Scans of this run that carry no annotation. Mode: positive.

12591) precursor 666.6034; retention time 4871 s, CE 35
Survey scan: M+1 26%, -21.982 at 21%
strong (>30%): 656.574 648.459 620.675 606.351 579.652 499.473 465.287
medium (5-30%): 653.138 630.826 583.589 577.910 346.409 324.851 237.246

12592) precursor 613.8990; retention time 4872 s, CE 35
strong (>30%): 596.146 595.222 411.269 309.201 293.176
medium (5-30%): 588.806 583.295 577.243 483.307 437.454 397.476 381.173 333.368 209.167

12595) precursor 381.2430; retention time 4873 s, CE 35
strong (>30%): 363.213
weak (<5%): 335.147 323.172 321.203 307.070 293.083

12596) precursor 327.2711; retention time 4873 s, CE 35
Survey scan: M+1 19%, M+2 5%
strong (>30%): 311.157 252.999
medium (5-30%): 312.235 297.310 282.964 255.046 250.970 249.024 196.965 176.806 174.945
weak (<5%): 287.820 271.217 187.129

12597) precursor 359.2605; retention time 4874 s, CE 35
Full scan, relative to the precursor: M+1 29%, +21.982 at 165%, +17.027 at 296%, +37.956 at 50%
strong (>30%): 341.325
medium (5-30%): 340.351 323.272 315.358 247.299
weak (<5%): 285.104 265.291

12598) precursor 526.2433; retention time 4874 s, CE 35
strong (>30%): 509.427 508.296 491.177 477.494 466.425 353.978 296.179 295.277 293.205
medium (5-30%): 438.209 422.951 408.397 306.264 283.193

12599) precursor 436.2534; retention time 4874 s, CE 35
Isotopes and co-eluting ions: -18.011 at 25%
strong (>30%): 418.132
medium (5-30%): 419.087 417.311 408.391 401.348 393.145 384.271 376.272 357.012 349.290 334.829 321.398 231.268 157.998

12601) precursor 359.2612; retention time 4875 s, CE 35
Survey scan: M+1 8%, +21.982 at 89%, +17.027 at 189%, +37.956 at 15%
strong (>30%): 341.358
medium (5-30%): 340.682 323.046 265.178
weak (<5%): 351.220 349.829 313.089 305.279 285.122 271.033 259.149 255.167 239.077 227.287

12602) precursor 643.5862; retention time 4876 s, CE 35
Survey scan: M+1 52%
strong (>30%): 625.422 569.395 471.208 409.341
medium (5-30%): 609.048 607.301 585.508 584.734 562.904 527.169 513.242 423.361 381.348 361.953

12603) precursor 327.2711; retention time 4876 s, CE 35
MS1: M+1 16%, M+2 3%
strong (>30%): 311.160 252.869 251.020
medium (5-30%): 312.131 287.967 255.167 181.093 176.921 174.851 171.096 98.980
weak (<5%): 293.184 215.039 187.090

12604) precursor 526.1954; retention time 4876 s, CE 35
strong (>30%): 509.025 507.737 480.358 466.296
medium (5-30%): 508.356 491.072 484.837 467.279 454.395 440.206 410.379 382.199 322.170 235.247

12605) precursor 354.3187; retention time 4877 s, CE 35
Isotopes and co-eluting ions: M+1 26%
strong (>30%): 336.306 331.052 313.213
medium (5-30%): 295.221
weak (<5%): 330.392 129.059

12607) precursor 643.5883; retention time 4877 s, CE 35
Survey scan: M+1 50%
strong (>30%): 625.305
medium (5-30%): 557.348 555.364 512.838 489.570 487.352 479.471 433.300 423.238 399.180 329.263 311.216 236.837 193.223

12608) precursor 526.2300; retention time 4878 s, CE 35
strong (>30%): 509.235 508.338 491.015 155.911
medium (5-30%): 507.466 495.278 437.266 423.183 319.097 314.097 253.133 251.260 239.125 235.152

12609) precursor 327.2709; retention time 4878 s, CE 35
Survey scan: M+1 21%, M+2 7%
strong (>30%): 311.292 252.967
medium (5-30%): 293.134 283.233 255.109 251.012 196.993 176.911
weak (<5%): 315.206 269.203 235.152 215.244 174.967 123.048

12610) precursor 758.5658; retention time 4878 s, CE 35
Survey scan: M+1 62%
strong (>30%): 740.967 708.271 628.684 613.261 604.271 568.722 553.527 449.190 425.282 281.049
medium (5-30%): 712.140 696.874 510.452 503.074

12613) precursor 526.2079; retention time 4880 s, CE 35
strong (>30%): 509.329 508.299 507.264 505.099 489.410 480.100 468.524 336.332
medium (5-30%): 495.370 412.464 396.222 394.443 311.235 295.231

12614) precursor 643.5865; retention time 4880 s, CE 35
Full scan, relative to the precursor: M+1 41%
strong (>30%): 625.508 599.401 583.516 557.480 455.137 451.352 441.442 433.268 429.177 377.418 337.364 311.180 275.169 224.072

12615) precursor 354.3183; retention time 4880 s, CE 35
strong (>30%): 336.283 331.065 313.300
medium (5-30%): 295.253
weak (<5%): 337.373 318.241 129.100

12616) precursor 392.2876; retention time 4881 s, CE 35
strong (>30%): 375.179 374.217 279.830 150.111 148.921
medium (5-30%): 360.822 356.408 351.309 349.242 343.388 308.272 290.228 181.081 167.040

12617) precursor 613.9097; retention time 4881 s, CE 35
strong (>30%): 595.413 553.342
medium (5-30%): 596.263 581.074 577.722 554.302 552.218 525.525 509.274 497.290 465.379 441.123 309.200 281.320

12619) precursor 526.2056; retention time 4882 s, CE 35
strong (>30%): 508.787 507.952 498.188 468.142 466.121 393.265
medium (5-30%): 491.367 467.228 396.276 378.173 313.181 306.944 245.991 222.191

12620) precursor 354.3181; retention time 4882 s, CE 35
strong (>30%): 336.316 331.219 313.243
weak (<5%): 337.220 295.113 250.811

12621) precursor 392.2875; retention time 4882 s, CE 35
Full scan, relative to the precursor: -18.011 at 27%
strong (>30%): 374.191 148.980
medium (5-30%): 374.991 356.917 350.933 347.137 283.218 280.193 279.094 259.139 234.139 167.915 166.942 150.110

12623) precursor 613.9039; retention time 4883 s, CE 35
strong (>30%): 596.353 595.644 577.970 539.444 525.290 499.486 497.018 339.226 293.198 251.197
medium (5-30%): 553.476 441.349 368.809 295.085

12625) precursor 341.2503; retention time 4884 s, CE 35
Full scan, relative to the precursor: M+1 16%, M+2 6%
strong (>30%): 325.248
medium (5-30%): 324.252 307.176

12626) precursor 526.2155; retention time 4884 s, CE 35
strong (>30%): 507.868 195.148
medium (5-30%): 508.693 496.412 494.933 468.655 467.270 466.327 452.355 443.365 408.399 380.457 353.367 293.226

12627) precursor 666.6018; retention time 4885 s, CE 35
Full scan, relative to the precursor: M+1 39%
strong (>30%): 649.331 648.419 607.631 580.469 571.521 430.416 311.019
medium (5-30%): 622.195 617.400 606.660 557.398 422.365 414.278 235.162

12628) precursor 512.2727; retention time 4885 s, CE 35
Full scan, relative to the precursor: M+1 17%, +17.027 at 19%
strong (>30%): 495.100 494.256 326.979
medium (5-30%): 477.346 476.198 463.217 453.259 452.333 449.831 424.312 393.038 391.348 363.272 340.280

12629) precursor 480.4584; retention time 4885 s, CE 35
strong (>30%): 463.303 462.487 420.465
medium (5-30%): 470.677 449.253 435.319 433.818 431.473 421.293 392.249 379.354 348.705 261.135 226.973

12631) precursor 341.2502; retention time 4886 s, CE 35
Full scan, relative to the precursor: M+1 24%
strong (>30%): 323.344
medium (5-30%): 322.731
weak (<5%): 305.214 161.082 147.006 135.077 120.957 109.031

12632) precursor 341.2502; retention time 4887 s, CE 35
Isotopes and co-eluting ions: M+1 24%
strong (>30%): 325.209
medium (5-30%): 307.305
weak (<5%): 247.211

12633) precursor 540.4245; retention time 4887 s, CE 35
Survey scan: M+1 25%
strong (>30%): 340.346
medium (5-30%): 283.297

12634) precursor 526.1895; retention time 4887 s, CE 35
strong (>30%): 509.295 508.339 507.532 481.461 480.301 468.438 466.233 465.408 463.175 408.984 368.195 366.315 363.360 337.250

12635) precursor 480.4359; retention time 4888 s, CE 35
strong (>30%): 463.374 462.266 423.239 422.390
medium (5-30%): 444.142 426.194 421.203 420.376 407.819 376.221 324.130 307.973 239.092 183.184

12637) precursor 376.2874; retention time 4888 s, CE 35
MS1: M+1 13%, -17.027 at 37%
strong (>30%): 358.946 358.215 340.995 327.155
medium (5-30%): 367.130 356.381 330.995 316.872 304.096 252.746 241.207 211.901 169.023 123.132

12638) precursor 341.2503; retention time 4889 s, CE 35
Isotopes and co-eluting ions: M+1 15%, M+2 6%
strong (>30%): 323.242
medium (5-30%): 247.221
weak (<5%): 305.280 135.104 121.048 109.002

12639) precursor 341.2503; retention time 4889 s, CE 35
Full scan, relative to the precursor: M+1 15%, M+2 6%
strong (>30%): 325.200
medium (5-30%): 307.225

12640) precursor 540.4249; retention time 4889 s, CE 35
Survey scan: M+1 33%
strong (>30%): 340.333
medium (5-30%): 283.253

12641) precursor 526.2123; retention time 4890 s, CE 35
strong (>30%): 508.239 507.454 479.139 468.380 465.356 423.127 411.157 390.862 327.067
medium (5-30%): 481.261 480.227 419.461 251.239 194.899

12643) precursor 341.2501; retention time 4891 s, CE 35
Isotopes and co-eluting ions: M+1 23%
strong (>30%): 323.234
weak (<5%): 305.179 247.288 245.251 160.951 134.982 121.106

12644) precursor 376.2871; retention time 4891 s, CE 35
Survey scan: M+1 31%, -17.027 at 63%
strong (>30%): 358.755 341.194 326.837
medium (5-30%): 353.680 323.293 284.778 248.061 244.103 225.144 209.045 163.936 156.985 122.856 108.064

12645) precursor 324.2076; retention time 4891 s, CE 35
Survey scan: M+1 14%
strong (>30%): 268.141
weak (<5%): 212.207

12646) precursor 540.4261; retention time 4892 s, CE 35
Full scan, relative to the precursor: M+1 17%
strong (>30%): 340.354
medium (5-30%): 283.311
weak (<5%): 422.397 366.351

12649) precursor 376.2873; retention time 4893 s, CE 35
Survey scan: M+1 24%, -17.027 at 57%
strong (>30%): 358.297
medium (5-30%): 341.016 339.919 331.163 330.128 327.366 319.246 311.143 304.322 300.151 209.231 200.170 196.824 164.964

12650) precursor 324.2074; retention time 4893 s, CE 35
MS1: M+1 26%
strong (>30%): 268.106
weak (<5%): 212.053

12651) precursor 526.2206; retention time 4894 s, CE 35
strong (>30%): 508.892 507.818 494.272 490.894 482.504 480.383 465.417 423.370 422.516 354.027 340.315 252.220 215.232 196.076

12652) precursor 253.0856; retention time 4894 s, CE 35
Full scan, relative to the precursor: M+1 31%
strong (>30%): 235.177 150.969
medium (5-30%): 238.161 234.185 225.211 223.198 217.165 211.154 197.095 195.089 177.099 174.955 129.020 122.939

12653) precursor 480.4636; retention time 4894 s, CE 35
strong (>30%): 463.533 462.388 444.874 444.081
medium (5-30%): 450.170 437.382 434.429 421.365 420.015 392.153 378.197 334.355 249.246 178.976

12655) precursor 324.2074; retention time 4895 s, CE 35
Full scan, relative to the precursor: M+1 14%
strong (>30%): 268.245
weak (<5%): 212.089

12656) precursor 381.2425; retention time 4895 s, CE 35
strong (>30%): 363.281
weak (<5%): 353.388 323.175 321.263 293.343 267.040

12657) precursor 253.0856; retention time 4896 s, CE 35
strong (>30%): 235.230 150.974
medium (5-30%): 238.224 225.173 211.233 197.087 194.998 193.098 179.123 169.007 154.926 147.140 128.922 95.018

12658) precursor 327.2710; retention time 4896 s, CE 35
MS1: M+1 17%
strong (>30%): 310.204
medium (5-30%): 282.243 250.256
weak (<5%): 311.120 297.091 292.350 228.024 227.231 214.148 128.929

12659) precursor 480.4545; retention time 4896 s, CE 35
strong (>30%): 463.505 462.364 279.168
medium (5-30%): 445.317 436.405 422.458 420.374 418.426 393.310 365.321 339.208 336.416 307.271 254.322

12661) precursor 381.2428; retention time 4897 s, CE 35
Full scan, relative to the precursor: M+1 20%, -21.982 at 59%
strong (>30%): 363.198
medium (5-30%): 364.339 323.117
weak (<5%): 345.294 321.236 293.130 279.259 263.331 251.106 209.092

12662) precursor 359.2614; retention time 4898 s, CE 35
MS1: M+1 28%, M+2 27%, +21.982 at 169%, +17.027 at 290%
strong (>30%): 341.383
medium (5-30%): 340.714 323.213 285.182
weak (<5%): 313.144 302.132 278.001 270.825 265.115 213.139 211.054 197.241 176.835 135.115

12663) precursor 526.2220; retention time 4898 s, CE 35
strong (>30%): 508.910 507.901 250.018
medium (5-30%): 516.913 509.733 492.300 468.345 449.928 448.092 404.358 367.138 350.961 318.184 292.219

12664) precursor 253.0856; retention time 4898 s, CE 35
strong (>30%): 238.018 235.140 151.021
medium (5-30%): 234.272 225.145 217.211 211.084 207.112 197.122 195.153 193.079 175.013 135.090 123.054

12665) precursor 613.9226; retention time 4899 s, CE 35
strong (>30%): 596.139 595.304 556.557 554.224 553.267 369.144 309.257
medium (5-30%): 567.360 539.143 525.271 493.769 469.452 367.312 311.220

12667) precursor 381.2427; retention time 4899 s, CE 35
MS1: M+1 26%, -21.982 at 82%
strong (>30%): 363.296
medium (5-30%): 362.671 293.297
weak (<5%): 335.180 323.149 321.200 285.162 279.084 237.251 209.107 193.046

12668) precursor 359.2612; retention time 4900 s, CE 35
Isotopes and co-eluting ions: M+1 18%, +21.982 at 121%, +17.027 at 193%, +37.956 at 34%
strong (>30%): 341.247
medium (5-30%): 341.945 331.014 323.235 314.086
weak (<5%): 339.084 315.295 301.024 285.148 271.184 265.159 232.975 220.220 135.043

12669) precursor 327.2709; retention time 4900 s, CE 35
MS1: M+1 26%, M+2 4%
strong (>30%): 311.284 253.023
medium (5-30%): 283.066 254.967 250.925 174.959
weak (<5%): 312.292 297.135 229.023 213.222 197.014 183.141 136.927 123.108

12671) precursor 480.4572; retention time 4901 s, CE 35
strong (>30%): 462.505 461.733 444.176 434.215 421.251 420.204 322.294
medium (5-30%): 471.180 423.392 422.382 418.759 380.212 362.343 307.179

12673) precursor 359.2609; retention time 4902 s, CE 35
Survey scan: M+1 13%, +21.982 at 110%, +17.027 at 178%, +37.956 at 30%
strong (>30%): 341.366
medium (5-30%): 340.720 251.174 211.211
weak (<5%): 350.036 342.383 271.196 255.231 247.279 185.158 173.164 163.195 136.991 134.971

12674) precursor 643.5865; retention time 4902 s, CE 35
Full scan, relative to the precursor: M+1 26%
strong (>30%): 626.135 625.265 608.152 599.437 597.220 583.500 565.172 555.405 533.468 428.787 409.245 399.193 367.325 335.118

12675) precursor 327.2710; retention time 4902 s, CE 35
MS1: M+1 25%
strong (>30%): 311.196 252.876
medium (5-30%): 312.130 255.137 250.853 174.966
weak (<5%): 315.081 284.224 197.205 187.100 181.135 176.970 143.013 122.965

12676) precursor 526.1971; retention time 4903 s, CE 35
strong (>30%): 508.619 507.823 489.376 480.492 463.103 264.996
medium (5-30%): 493.172 490.240 484.571 466.438 465.570 397.489 394.414 380.698

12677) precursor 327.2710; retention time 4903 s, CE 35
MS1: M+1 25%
strong (>30%): 310.169
medium (5-30%): 311.178
weak (<5%): 296.974 292.186 287.080 252.079 214.141 213.111 155.007 143.083

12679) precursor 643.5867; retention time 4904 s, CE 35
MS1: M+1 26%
strong (>30%): 626.076 625.273 607.505 583.239 555.600 523.099 513.450 511.150 395.380 383.357 353.284 325.143 269.138 253.052

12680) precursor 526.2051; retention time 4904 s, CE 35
strong (>30%): 509.204 508.363 507.451 466.507 412.284 367.310
medium (5-30%): 495.335 468.553 463.202 437.286 324.063 295.071 231.976 181.231

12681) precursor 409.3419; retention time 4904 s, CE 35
strong (>30%): 392.324 391.311 374.310
medium (5-30%): 357.284 356.375 339.217
weak (<5%): 375.362 351.208 349.213 248.297

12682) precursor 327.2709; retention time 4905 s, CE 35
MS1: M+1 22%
strong (>30%): 310.173
medium (5-30%): 311.196 292.236
weak (<5%): 297.055 282.135 268.179 228.107 227.231 226.089 214.160 155.084 143.991 129.073 111.127

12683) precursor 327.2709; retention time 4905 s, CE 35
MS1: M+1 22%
strong (>30%): 311.167 253.029
medium (5-30%): 312.171 297.367 269.095 255.051 250.973 249.298 175.036
weak (<5%): 283.130 229.280 196.941 176.989 136.904

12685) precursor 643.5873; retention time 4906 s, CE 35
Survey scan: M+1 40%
strong (>30%): 625.099 599.788 569.276 555.445 543.528 531.614 485.337 481.031 453.360 451.422 441.266 439.332 400.116 357.354

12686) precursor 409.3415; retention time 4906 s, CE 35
strong (>30%): 392.334 391.392 374.355
medium (5-30%): 357.402 356.341 339.406
weak (<5%): 375.379 373.267 351.157 349.269 321.299 280.285 237.204

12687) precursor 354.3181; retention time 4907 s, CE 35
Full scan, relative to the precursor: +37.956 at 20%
strong (>30%): 336.273 331.004 313.195
medium (5-30%): 295.268
weak (<5%): 337.398 296.311

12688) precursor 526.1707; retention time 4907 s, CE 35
strong (>30%): 509.248 508.186 507.369 480.148 293.223
medium (5-30%): 516.499 493.451 466.231 465.358 464.309 463.360 437.295 370.402 311.307

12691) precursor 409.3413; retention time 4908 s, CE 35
strong (>30%): 392.344 391.356 374.296
medium (5-30%): 357.334 356.321 339.399
weak (<5%): 351.196 349.288 321.180 248.158

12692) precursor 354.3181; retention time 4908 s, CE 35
strong (>30%): 336.275 331.070 313.266
medium (5-30%): 295.258
weak (<5%): 337.258 326.356 129.075

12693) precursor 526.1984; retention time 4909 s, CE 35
strong (>30%): 508.611 382.377 268.308
medium (5-30%): 507.584 488.207 466.250 465.229 449.743 438.446 359.261 332.405 284.071 238.029 209.165

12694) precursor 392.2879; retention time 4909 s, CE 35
strong (>30%): 374.332 150.054 148.980
medium (5-30%): 375.334 357.255 350.168 334.177 312.799 279.970 278.931 261.746 260.186 167.077 156.815

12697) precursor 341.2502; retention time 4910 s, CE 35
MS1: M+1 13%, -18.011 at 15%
strong (>30%): 325.282
medium (5-30%): 307.290
weak (<5%): 109.066

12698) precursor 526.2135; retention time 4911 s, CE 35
strong (>30%): 508.358 507.526
medium (5-30%): 509.478 491.237 484.937 477.417 467.244 444.350 437.731 434.337 393.373 353.049 276.327 266.293

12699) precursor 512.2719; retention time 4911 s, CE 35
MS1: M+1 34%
strong (>30%): 494.227 481.875 338.033 283.184
medium (5-30%): 495.109 468.246 462.534 426.813 420.318 409.270 358.164 311.025 280.099 250.867

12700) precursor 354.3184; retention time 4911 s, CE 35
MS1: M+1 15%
strong (>30%): 336.269 313.219
medium (5-30%): 331.198 295.220
weak (<5%): 337.369 318.275 312.028 128.985

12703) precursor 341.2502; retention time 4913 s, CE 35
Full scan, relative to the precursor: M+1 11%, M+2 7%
strong (>30%): 323.217
medium (5-30%): 247.279
weak (<5%): 305.160 217.067 149.012 135.021 120.978

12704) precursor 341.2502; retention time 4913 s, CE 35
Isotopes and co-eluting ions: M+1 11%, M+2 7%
strong (>30%): 325.231
medium (5-30%): 307.210
weak (<5%): 247.276

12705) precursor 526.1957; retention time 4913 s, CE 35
strong (>30%): 517.221 509.156 508.402 507.505 480.583 466.379 465.417 452.454 438.296 352.230 280.329
medium (5-30%): 353.418 338.162 298.728

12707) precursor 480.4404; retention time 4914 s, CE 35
strong (>30%): 463.377 462.468
medium (5-30%): 443.864 424.680 423.295 422.120 420.239 417.349 406.466 392.748 343.039 337.257 321.335 223.258

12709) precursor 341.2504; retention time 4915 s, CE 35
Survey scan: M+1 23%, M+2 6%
strong (>30%): 323.320
medium (5-30%): 247.262
weak (<5%): 305.256 161.020 135.104 121.011

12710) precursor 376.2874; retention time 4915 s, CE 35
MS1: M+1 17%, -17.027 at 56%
strong (>30%): 359.146 358.394 341.280 332.345 327.384 226.273
medium (5-30%): 317.046 314.734 276.293 255.270 246.074 243.132 161.147 131.997

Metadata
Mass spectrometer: LTQ-FT (Thermo Fisher Scientific)
Sample: blank injection
Data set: LC-MS analysis of parsley
